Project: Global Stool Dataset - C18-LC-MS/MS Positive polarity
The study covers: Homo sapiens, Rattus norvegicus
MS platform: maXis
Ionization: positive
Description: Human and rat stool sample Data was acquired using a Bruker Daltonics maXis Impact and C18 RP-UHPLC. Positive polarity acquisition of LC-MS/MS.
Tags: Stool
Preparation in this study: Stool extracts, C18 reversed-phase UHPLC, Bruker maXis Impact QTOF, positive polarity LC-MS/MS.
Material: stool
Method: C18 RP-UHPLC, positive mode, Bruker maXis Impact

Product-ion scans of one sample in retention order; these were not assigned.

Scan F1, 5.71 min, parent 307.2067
mass,abundance [%]
105.0718,2
108.0825,4
109.0899,2
110.0974,2
122.0987,70
123.1024,5
126.0929,5
136.1135,4
164.1090,14
182.1203,100
183.1227,10
247.1831,17
248.1859,3

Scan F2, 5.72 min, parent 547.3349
mass,abundance [%]
180.1030,8
225.1416,5
255.1509,5
271.1464,8
272.1540,40
273.1559,6
297.1628,40
298.1711,100
299.1739,25
420.2334,5
422.2490,61
423.2535,26
424.2594,6
547.3348,49

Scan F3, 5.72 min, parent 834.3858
mass,abundance [%]
120.0823,2
155.0715,2
180.1040,100
181.1071,12
182.1174,7
305.1885,10
307.2050,7
308.2056,2
529.2615,2
530.2006,16
531.2086,7
532.2038,2

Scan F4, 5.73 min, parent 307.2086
mass,abundance [%]
105.0720,3
107.0744,2
108.0824,4
109.0897,3
119.0869,2
122.0991,77
123.1021,7
126.0929,6
136.1136,5
164.1089,16
165.0928,2
182.1204,100
183.1227,10
247.1837,15

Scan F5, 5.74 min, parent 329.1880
mass,abundance [%]
121.0575,9
122.0989,16
129.0724,5
137.0596,6
148.0728,14
182.1203,7
207.0729,6
220.0678,7
221.0663,6
238.0764,6
239.0796,7
257.0923,5
285.1145,6
329.1867,100

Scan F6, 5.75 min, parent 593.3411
mass,abundance [%]
285.1625,8
299.1786,47
300.1860,100
301.1886,21
343.1680,6
344.1774,12
345.1855,56
346.1870,13
425.2711,27
426.2744,7
468.2541,14
470.2711,93
471.2737,21
593.3405,28

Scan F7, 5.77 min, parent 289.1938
mass,abundance [%]
88.9984,11
121.0684,15
133.0656,38
155.0441,13
157.0681,15
166.0848,15
175.0765,100
176.0820,43
187.1144,12
187.1559,13
198.1102,11
212.0864,16
251.1065,39
273.0699,12

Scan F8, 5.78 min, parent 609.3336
mass,abundance [%]
124.0764,5
164.0721,3
166.0900,3
180.1034,100
181.1067,11
182.0817,4
182.1180,5
301.1560,3
303.1730,46
304.1754,10
307.2049,4
317.1535,9
318.1579,2
347.1601,3

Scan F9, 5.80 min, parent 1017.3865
mass,abundance [%]
111.0454,26
138.0552,51
155.0723,38
159.0663,26
168.0688,79
173.0818,26
180.1044,51
201.0766,27
204.0891,76
243.0862,100
303.1126,24
303.1714,26
305.1901,33
506.1918,33

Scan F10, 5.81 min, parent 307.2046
mass,abundance [%]
108.0820,8
109.0887,5
119.0861,4
122.0979,98
123.1010,9
124.0759,5
126.0930,6
136.1134,6
164.1081,17
180.1022,11
182.1188,100
183.1226,14
247.1821,18
248.1820,5

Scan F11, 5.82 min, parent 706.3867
mass,abundance [%]
180.1018,6
289.1217,6
290.1227,2
343.1674,3
431.1864,2
439.1923,6
440.1924,2
456.2181,3
457.2139,2
581.3034,20
582.3040,9
583.3066,2
704.3696,3
706.3881,100

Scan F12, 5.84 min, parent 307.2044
mass,abundance [%]
105.0705,4
108.0807,5
109.0894,4
122.0979,74
123.1013,7
126.0927,6
136.1127,5
164.1082,17
165.1104,4
180.1037,11
182.1185,100
183.1209,14
247.1817,14
248.1844,4

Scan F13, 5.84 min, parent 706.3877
mass,abundance [%]
168.1012,3
180.1034,9
289.1210,5
343.1689,4
414.1982,2
431.1842,2
439.1894,8
456.2142,4
504.2462,2
581.3033,26
582.3009,5
583.3096,3
704.3586,2
706.3867,100

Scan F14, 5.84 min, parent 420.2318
mass,abundance [%]
126.0911,4
149.0586,4
150.0902,7
180.1032,11
181.1061,5
221.1110,5
222.1141,4
235.1251,5
236.1327,4
277.1384,4
294.1397,6
295.1462,100
296.1484,28
420.2271,10

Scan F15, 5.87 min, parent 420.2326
mass,abundance [%]
130.0671,9
168.1014,6
180.1044,13
205.0520,8
221.1080,7
236.1296,7
257.1263,6
294.1364,10
295.1458,100
296.1511,36
297.1526,12
300.1824,11
403.1123,8
420.2287,9

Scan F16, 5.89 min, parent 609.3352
mass,abundance [%]
124.0768,6
180.1036,100
181.1063,11
182.0825,3
287.1412,3
303.1731,40
304.1759,8
317.1515,4
359.1993,2
484.2499,5
484.2767,3

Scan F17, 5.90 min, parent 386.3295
mass,abundance [%]
126.0913,1
135.1198,1
180.1031,1
189.0519,1
190.0905,1
198.1875,4
208.0946,1
211.1514,1
214.1811,2
216.1965,12
217.2005,2
260.0995,1
260.1286,1
386.3296,100

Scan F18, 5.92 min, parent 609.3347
mass,abundance [%]
124.0767,6
164.0723,2
180.1038,100
181.1063,12
182.0824,4
287.1403,2
303.1729,39
304.1762,8
317.1519,3
484.2502,3

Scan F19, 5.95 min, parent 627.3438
mass,abundance [%]
126.0925,19
150.0932,28
166.0879,21
168.1041,48
180.1032,100
275.1760,36
289.1591,19
291.1737,45
293.1885,31
303.1706,39
329.1508,53
377.1696,33
468.2504,25
503.2570,20

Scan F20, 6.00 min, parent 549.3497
mass,abundance [%]
299.1787,61
300.1862,100
301.1904,25
302.1945,3
424.2649,19
425.2710,19
426.2770,11
427.2823,3
549.3501,30

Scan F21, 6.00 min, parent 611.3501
mass,abundance [%]
126.0924,3
180.1036,100
181.1063,12
303.1730,15
304.1748,3
305.1867,4
487.2840,4

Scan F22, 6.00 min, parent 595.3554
mass,abundance [%]
180.1031,20
299.1754,10
300.1849,14
301.1552,13
343.1694,15
344.1753,43
345.1831,69
346.1870,19
468.2519,35
469.2568,17
470.2698,100
471.2710,28
593.3387,39
595.3535,62

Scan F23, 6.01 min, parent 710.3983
mass,abundance [%]
180.1031,12
181.1051,4
293.1309,12
418.2179,6
460.2289,8
583.3539,6
584.3074,6
584.3484,4
585.3129,42
586.3129,14
707.3979,6
708.3856,8
708.4269,11
710.3975,100

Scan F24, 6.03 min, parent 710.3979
mass,abundance [%]
180.1038,14
293.1305,12
301.1599,5
418.2111,6
458.2676,5
460.2277,11
583.3530,8
584.3500,5
585.3145,26
586.3192,15
707.3941,7
708.3907,8
708.4382,10
710.3989,100

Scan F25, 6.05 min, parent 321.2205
mass,abundance [%]
108.0814,4
119.0874,5
122.0965,4
123.1055,3
124.1132,4
126.0925,5
136.1136,83
137.1169,10
150.1274,3
178.1239,15
179.1248,3
196.1354,100
197.1381,13
261.1981,18

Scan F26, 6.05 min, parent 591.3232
mass,abundance [%]
297.1260,5
299.1426,37
300.1448,6
344.1747,6
345.1854,3
406.2159,4
464.2230,17
465.2297,9
466.2391,100
467.2413,31
468.2487,9
470.2679,5
589.3073,4
591.3246,30

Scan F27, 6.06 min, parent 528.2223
mass,abundance [%]
166.0874,100
167.0916,14
180.1035,28
238.0548,17
325.1005,20
343.1134,57
344.1183,13
385.1251,14
403.1369,48
404.1366,12
468.1986,44
469.2030,12
510.2173,14
528.2230,32

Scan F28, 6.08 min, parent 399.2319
mass,abundance [%]
107.0509,21
108.0548,2
108.0819,17
126.0946,3
150.0927,18
166.0871,5
168.1036,100
169.1065,9
180.1036,4
214.1245,3
233.1671,6
274.1468,16
275.1783,10
293.1892,11

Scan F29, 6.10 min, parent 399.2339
mass,abundance [%]
107.0508,30
108.0539,3
108.0826,27
126.0923,3
150.0930,21
166.0879,4
168.1041,100
169.1073,10
180.1031,3
214.1243,3
233.1668,4
274.1465,14
275.1787,8
293.1899,9

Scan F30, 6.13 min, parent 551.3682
mass,abundance [%]
126.0932,2
166.0879,3
180.1031,2
299.1790,4
300.1869,13
301.1957,59
302.1981,12
426.2824,100
427.2844,25
428.2867,4
551.3684,46

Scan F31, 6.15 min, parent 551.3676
mass,abundance [%]
126.0930,3
136.1135,2
166.0873,2
180.1038,3
299.1782,7
300.1866,19
301.1953,66
302.1978,14
425.2703,3
426.2818,100
427.2839,25
428.2856,4
549.3514,4
551.3669,45

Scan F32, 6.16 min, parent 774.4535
mass,abundance [%]
155.0718,8
168.1033,6
180.1035,28
181.1042,5
345.1822,11
357.1852,67
358.1857,21
470.2699,10
482.2724,22
483.2763,7
649.3671,58
650.3721,24
651.3727,7
774.4524,100

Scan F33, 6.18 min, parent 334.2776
mass,abundance [%]
91.0562,18
92.0642,3
119.0881,3
147.0830,2
149.0607,3
177.0547,3
192.1054,4
210.1057,2
217.0853,4
242.2135,100
243.2180,16
243.2523,2
257.1326,2
334.2781,85

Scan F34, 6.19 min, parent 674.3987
mass,abundance [%]
126.0889,4
155.0690,4
168.1045,5
180.1034,17
202.0814,5
257.1316,100
258.1342,24
293.1897,6
303.1740,18
304.1797,4
382.2165,16
420.2247,4
549.3130,5
674.3970,15

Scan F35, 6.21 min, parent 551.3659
mass,abundance [%]
126.0919,6
166.0888,4
180.1027,8
299.1787,51
300.1861,96
301.1931,77
302.1964,13
424.2643,13
425.2699,20
426.2806,100
427.2834,27
428.2856,5
549.3508,24
551.3641,52

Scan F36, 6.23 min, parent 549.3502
mass,abundance [%]
168.1031,3
180.1049,6
255.1883,9
285.1613,4
299.1786,50
300.1860,100
301.1931,57
302.1957,8
424.2644,11
425.2712,21
426.2799,69
427.2842,16
547.3447,5
549.3495,30

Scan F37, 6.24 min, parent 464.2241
mass,abundance [%]
130.0662,14
131.0688,3
149.1343,3
166.0871,20
167.0931,5
167.1433,5
180.1032,13
185.1540,6
235.1211,4
236.1321,3
253.1357,3
295.1470,100
296.1510,21
347.1627,3

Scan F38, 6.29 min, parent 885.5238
mass,abundance [%]
180.1042,20
343.1699,48
466.2421,16
468.2553,52
591.3226,20
592.3301,12
593.3386,34
594.3416,16
758.4221,10
759.4218,13
760.4390,31
761.4402,19
883.5085,40
885.5232,100

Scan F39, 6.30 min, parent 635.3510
mass,abundance [%]
126.0923,5
148.0751,7
168.1032,6
180.1042,22
202.0878,36
204.0662,10
206.0824,7
327.1720,11
328.1755,7
329.1523,15
331.1678,100
332.1698,25
344.1770,7
635.3511,16

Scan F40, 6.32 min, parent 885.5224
mass,abundance [%]
180.1050,19
343.1710,45
344.1724,13
466.2377,14
468.2553,35
591.3267,20
592.3254,11
593.3400,32
595.3526,12
759.4269,13
760.4408,39
761.4417,16
883.5061,40
885.5221,100

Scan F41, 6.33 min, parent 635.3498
mass,abundance [%]
148.0744,12
168.1036,20
180.1037,100
202.0850,40
315.1695,22
327.1774,10
331.1665,70
332.1680,20
343.1659,21
345.0661,13
345.1783,12
347.1635,25
470.2705,13
635.3541,12

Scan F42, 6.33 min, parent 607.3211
mass,abundance [%]
166.0889,6
168.1031,15
180.1040,76
287.1408,13
293.1904,9
301.1581,100
302.1606,15
303.1751,12
305.1522,15
305.1907,6
315.0526,67
316.0566,13
480.1346,17
481.1410,6

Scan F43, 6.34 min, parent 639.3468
mass,abundance [%]
168.0671,6
180.1041,100
181.1069,12
305.1889,6
345.1831,3
347.1644,41
348.1671,9
470.2707,8
471.2723,3

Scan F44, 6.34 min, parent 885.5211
mass,abundance [%]
180.1038,15
343.1684,19
456.2551,10
468.2556,46
469.2567,17
581.3397,11
591.3227,7
593.3395,46
594.3439,19
595.3491,7
760.4382,30
761.4432,12
883.5009,11
885.5218,100

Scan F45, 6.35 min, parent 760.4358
mass,abundance [%]
155.0713,3
180.1028,7
343.1689,100
344.1721,20
345.1753,3
456.2545,5
468.2542,31
469.2578,11
470.2529,2
635.3481,2
760.4362,26

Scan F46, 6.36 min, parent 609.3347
mass,abundance [%]
148.0768,21
149.0808,9
166.0883,77
167.0909,11
168.1043,18
180.1037,100
181.1075,10
273.1636,13
291.1728,16
293.1893,9
301.1557,13
303.1714,13
315.0538,97
316.0566,16

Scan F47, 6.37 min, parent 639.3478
mass,abundance [%]
168.0668,6
180.1041,100
181.1069,10
305.1894,3
345.1832,3
347.1645,38
348.1678,8
470.2707,7

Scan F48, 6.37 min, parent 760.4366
mass,abundance [%]
155.0723,4
180.1021,11
303.1732,3
343.1691,100
344.1717,21
345.1735,5
347.1707,3
456.2548,5
460.2551,5
468.2547,34
469.2545,10
472.2594,6
635.3506,3
760.4330,36

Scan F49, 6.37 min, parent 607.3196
mass,abundance [%]
148.0766,43
166.0875,100
167.0901,11
168.1035,31
180.1033,63
273.1621,23
287.1458,8
291.1719,28
293.1881,10
301.1578,12
303.1744,17
315.0534,90
316.0566,18
482.2329,11

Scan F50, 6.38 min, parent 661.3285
mass,abundance [%]
148.0737,11
168.1053,12
180.1034,38
181.1061,13
202.0849,39
293.1897,8
315.1703,52
327.1691,24
328.1708,9
357.1447,100
358.1462,23
369.1419,23
370.1458,9
661.3235,28

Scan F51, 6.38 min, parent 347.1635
mass,abundance [%]
123.0492,15
180.1021,43
206.1177,17
216.1021,17
230.1185,18
231.1268,15
240.0554,17
240.1405,25
244.1314,17
254.1911,18
257.1444,25
258.1538,51
300.1982,100
301.2007,21

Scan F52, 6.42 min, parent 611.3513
mass,abundance [%]
108.0818,9
148.0764,14
150.0927,42
166.0879,31
167.0899,6
168.1036,100
169.1055,10
180.1035,72
181.1069,9
233.1668,7
275.1776,51
276.1813,11
293.1885,80
294.1922,16

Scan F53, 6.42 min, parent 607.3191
mass,abundance [%]
148.0767,34
150.0925,18
166.0879,100
167.0905,10
168.1037,36
180.1037,20
273.1621,17
275.1775,14
291.1727,31
292.1754,8
293.1894,25
301.1567,6
315.0532,14
482.2358,6

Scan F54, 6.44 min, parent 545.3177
mass,abundance [%]
126.0919,14
168.1032,9
180.1030,25
253.1373,14
299.1774,16
300.1874,19
303.1713,14
404.2036,16
406.2150,10
419.2254,12
420.2335,67
421.2365,22
422.2499,22
545.3199,100

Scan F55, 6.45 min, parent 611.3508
mass,abundance [%]
108.0823,12
148.0763,6
150.0928,38
166.0870,19
168.1034,100
169.1064,10
180.1033,42
181.1064,5
233.1659,5
273.1622,5
275.1778,43
276.1804,11
293.1884,82
294.1906,14

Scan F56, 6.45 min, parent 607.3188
mass,abundance [%]
108.0807,14
148.0760,29
150.0924,41
166.0869,94
167.0898,8
168.1028,100
180.1028,25
273.1617,16
275.1777,45
291.1729,21
293.1888,75
301.1590,37
302.1620,7
315.0530,17

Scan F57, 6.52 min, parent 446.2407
mass,abundance [%]
108.0808,22
121.0685,29
126.0929,23
150.0928,24
155.0813,23
166.0955,23
168.1043,38
180.1003,43
192.0876,23
195.1169,25
343.1680,31
428.2318,37
429.2276,30
446.2387,100

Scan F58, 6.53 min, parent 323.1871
mass,abundance [%]
91.0581,8
108.0781,8
110.0752,8
136.1088,13
180.1028,13
181.1100,10
189.0538,9
189.1373,8
196.1355,11
210.1682,11
230.1299,9
237.0534,8
253.1779,8
323.1869,100

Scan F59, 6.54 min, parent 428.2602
mass,abundance [%]
124.0763,10
136.1140,100
137.1170,17
150.0574,4
161.1350,5
168.1054,5
180.1039,6
188.0719,4
259.1824,35
260.1827,5
273.2254,3
303.1716,28
304.1743,4
426.2895,3

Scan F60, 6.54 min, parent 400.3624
mass,abundance [%]
107.0502,9
108.0817,16
135.1185,6
166.0890,8
168.1038,31
180.1028,12
182.0896,6
222.0928,5
253.1329,5
274.1445,12
276.1782,7
339.1436,6
343.1832,6
400.3623,100

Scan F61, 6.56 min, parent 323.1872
mass,abundance [%]
108.0788,12
130.0653,9
136.1150,13
144.0899,10
149.0993,10
159.0825,11
168.1027,15
180.1031,16
192.1008,11
193.1038,13
194.0995,12
196.1391,11
231.1366,13
323.1831,100

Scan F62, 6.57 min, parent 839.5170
mass,abundance [%]
141.0541,23
180.1033,56
194.1192,31
298.1698,28
422.2484,45
423.2552,32
545.3178,46
547.3339,100
548.3403,44
589.3442,21
590.3545,21
714.4271,28
837.5000,19
839.5165,65

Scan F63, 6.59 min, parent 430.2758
mass,abundance [%]
123.0465,10
135.1074,13
136.1134,100
137.0580,11
137.1165,13
146.0272,10
150.0618,11
165.0722,15
168.1042,20
180.1033,22
259.1833,29
273.2256,10
285.1616,10
303.1755,24

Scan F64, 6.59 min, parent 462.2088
mass,abundance [%]
130.0667,100
131.0703,14
144.0821,12
180.1053,15
227.1187,6
229.1577,7
255.1164,13
273.1247,41
274.1272,9
295.1464,19
315.1336,7
333.1479,40
334.1513,8
345.1492,11

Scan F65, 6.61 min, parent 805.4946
mass,abundance [%]
148.1134,25
165.1408,9
180.1037,100
181.1076,13
192.1030,8
209.1309,36
293.1876,8
305.1901,52
306.1917,7
388.2268,24
389.2301,7
501.3141,19
513.3130,83
514.3151,30

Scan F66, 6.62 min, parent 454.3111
mass,abundance [%]
119.0825,8
126.0930,14
150.1288,9
164.1426,6
166.0890,8
168.1028,9
180.1031,24
258.1407,9
311.1462,6
328.2182,11
329.2256,100
330.2275,34
420.3428,6
454.3118,49

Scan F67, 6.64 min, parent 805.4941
mass,abundance [%]
148.1127,21
165.1400,8
180.1038,100
181.1066,15
209.1298,34
293.1872,15
305.1892,38
306.1905,10
388.2248,10
501.3142,15
513.3134,86
514.3132,24
617.3385,11
618.3416,9

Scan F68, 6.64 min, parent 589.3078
mass,abundance [%]
150.0950,25
155.0693,23
168.1032,55
180.1029,100
299.1403,82
301.1584,31
330.1005,42
344.1755,43
464.1441,51
464.2231,52
465.2321,24
466.1503,36
466.2405,55
468.2480,23

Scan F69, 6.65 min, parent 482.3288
mass,abundance [%]
98.9849,5
104.1087,22
105.1105,4
125.0011,9
129.1084,4
165.0897,4
167.1058,4
180.1012,11
184.0748,100
185.0779,7
195.0660,4
345.1865,4
348.1480,4
482.3294,5

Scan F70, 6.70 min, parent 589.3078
mass,abundance [%]
150.0928,26
155.0728,24
166.0881,41
168.0998,49
180.1036,100
194.1160,25
202.0885,28
300.1458,26
301.1601,44
344.1752,42
464.1372,71
465.1423,25
466.2364,47
587.3378,27

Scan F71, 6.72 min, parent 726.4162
mass,abundance [%]
136.1133,5
168.1040,5
180.1041,49
181.1069,7
297.1446,8
303.1734,5
309.1477,100
310.1502,23
420.2340,8
421.2299,5
422.2346,6
432.2227,6
434.2360,13
595.3615,5

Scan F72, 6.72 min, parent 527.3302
mass,abundance [%]
150.0948,9
168.1034,11
180.1016,11
328.2026,12
342.2214,100
343.2247,24
370.2216,8
384.2303,17
385.2369,8
388.2233,15
402.2440,23
403.2482,10
467.3090,14
527.3290,33

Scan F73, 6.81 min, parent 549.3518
mass,abundance [%]
166.0894,19
168.1055,37
180.1060,38
257.1678,36
285.1642,22
299.1769,45
300.1884,84
422.2495,33
423.2560,23
424.2625,59
425.2721,38
426.2747,27
547.3666,30
549.3517,100

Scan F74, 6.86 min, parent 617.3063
mass,abundance [%]
164.0726,37
168.1046,33
180.1028,100
194.0844,34
265.1328,72
267.1518,32
271.1513,58
289.1564,64
311.1418,92
313.1579,46
430.2168,77
431.2204,49
432.2306,47
464.2216,32

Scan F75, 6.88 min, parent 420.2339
mass,abundance [%]
130.0672,31
166.0880,35
180.1035,14
185.1084,5
255.1521,18
258.0363,16
286.0305,74
287.0327,10
288.0275,5
295.1479,100
296.1505,20
297.1619,7
318.0573,14
319.0580,4

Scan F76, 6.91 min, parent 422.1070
mass,abundance [%]
130.0667,24
166.0884,19
180.1023,12
255.1525,8
258.0347,24
259.0374,7
260.0313,8
286.0309,100
287.0334,24
288.0269,26
295.1483,68
296.1505,21
297.1622,6
318.0575,17

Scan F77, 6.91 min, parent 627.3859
mass,abundance [%]
126.0946,4
150.0935,9
155.0691,5
180.1041,20
181.1088,7
192.1047,76
193.1068,6
210.1151,100
211.1198,15
293.1994,4
335.1541,4
335.2029,28
336.2047,11
480.2201,4

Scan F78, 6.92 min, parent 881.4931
mass,abundance [%]
130.0666,14
155.0726,21
180.1028,33
301.1552,16
464.2253,100
465.2273,19
466.2292,17
468.2575,19
589.3079,45
590.3136,32
591.3167,14
593.3470,15
754.3880,13
881.4857,27

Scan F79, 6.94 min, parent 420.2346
mass,abundance [%]
124.0766,2
130.0673,18
131.0707,2
164.0716,3
166.0891,31
167.0925,4
180.1043,11
235.1264,4
236.1319,2
280.1245,4
286.0305,5
295.1484,100
296.1514,21
297.1573,3

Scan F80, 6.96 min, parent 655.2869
mass,abundance [%]
126.0926,4
166.0882,3
168.1066,5
180.1040,13
181.1039,3
192.1042,3
236.1294,5
264.1109,3
275.2052,3
345.1538,3
361.1404,3
596.2753,4
652.4230,3
655.2875,100

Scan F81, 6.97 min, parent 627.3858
mass,abundance [%]
122.0997,2
126.0933,4
150.0934,7
166.0878,4
180.1055,5
192.1046,70
193.1070,8
210.1155,100
211.1186,15
335.2008,33
336.2041,10

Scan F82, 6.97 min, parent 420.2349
mass,abundance [%]
130.0668,32
166.0888,29
168.1036,10
180.1054,16
181.1084,5
187.1485,6
255.1525,8
286.0319,11
287.0306,6
295.1479,100
296.1504,26
297.1572,5
367.3065,6
385.3210,11

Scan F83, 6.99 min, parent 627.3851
mass,abundance [%]
150.0941,8
168.1041,3
180.1039,9
181.1104,3
192.1046,64
193.1080,8
210.1157,100
211.1183,9
293.1870,3
335.2011,33
336.2039,9
337.2115,3
500.2510,3
625.3878,3

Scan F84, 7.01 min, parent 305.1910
mass,abundance [%]
120.0808,11
121.0914,10
126.0912,5
134.0954,4
135.1104,7
136.1132,10
138.0926,17
159.0878,5
161.0973,4
162.0938,10
180.1053,100
181.1063,15
215.1456,4
242.0779,4

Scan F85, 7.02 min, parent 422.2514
mass,abundance [%]
108.0828,5
130.0681,100
131.0702,10
150.0934,5
168.1047,51
169.1071,4
180.1048,34
181.1073,3
275.1790,3
293.1913,10

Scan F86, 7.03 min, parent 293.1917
mass,abundance [%]
96.0811,9
108.0827,85
109.0894,13
122.0978,9
137.0607,14
150.0936,24
166.0870,8
167.0988,5
168.1045,100
169.1087,10
189.1307,5
233.1162,5
233.1685,8
235.0779,5

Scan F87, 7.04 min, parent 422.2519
mass,abundance [%]
108.0829,5
126.0930,2
130.0680,100
131.0705,11
150.0932,5
168.1047,43
169.1074,4
180.1049,30
181.1075,3
275.1790,3
293.1906,11

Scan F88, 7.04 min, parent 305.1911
mass,abundance [%]
105.0702,5
106.0640,5
110.0989,5
120.0822,12
121.0907,11
126.0952,8
134.0953,10
136.1141,4
138.0933,14
139.0922,6
162.0920,12
163.0966,4
180.1047,100
181.1077,22

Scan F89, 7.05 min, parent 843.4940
mass,abundance [%]
130.0671,61
131.0700,7
168.1039,18
180.1042,29
181.1065,4
275.1781,3
293.1904,100
294.1929,16
295.1973,2
305.1902,15
306.1938,3
422.2492,12
423.2528,3

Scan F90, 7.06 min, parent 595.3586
mass,abundance [%]
126.0939,9
166.0892,8
180.1041,89
181.1082,6
303.1748,24
304.1783,7
305.1901,9
344.1777,11
345.1862,72
346.1898,12
470.2722,100
471.2752,33
472.2739,8
595.3590,52

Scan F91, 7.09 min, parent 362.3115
mass,abundance [%]
91.0561,16
92.0609,3
107.0867,2
145.1055,2
168.1055,2
251.1188,3
252.2361,2
270.2465,94
271.2495,14
362.3102,100
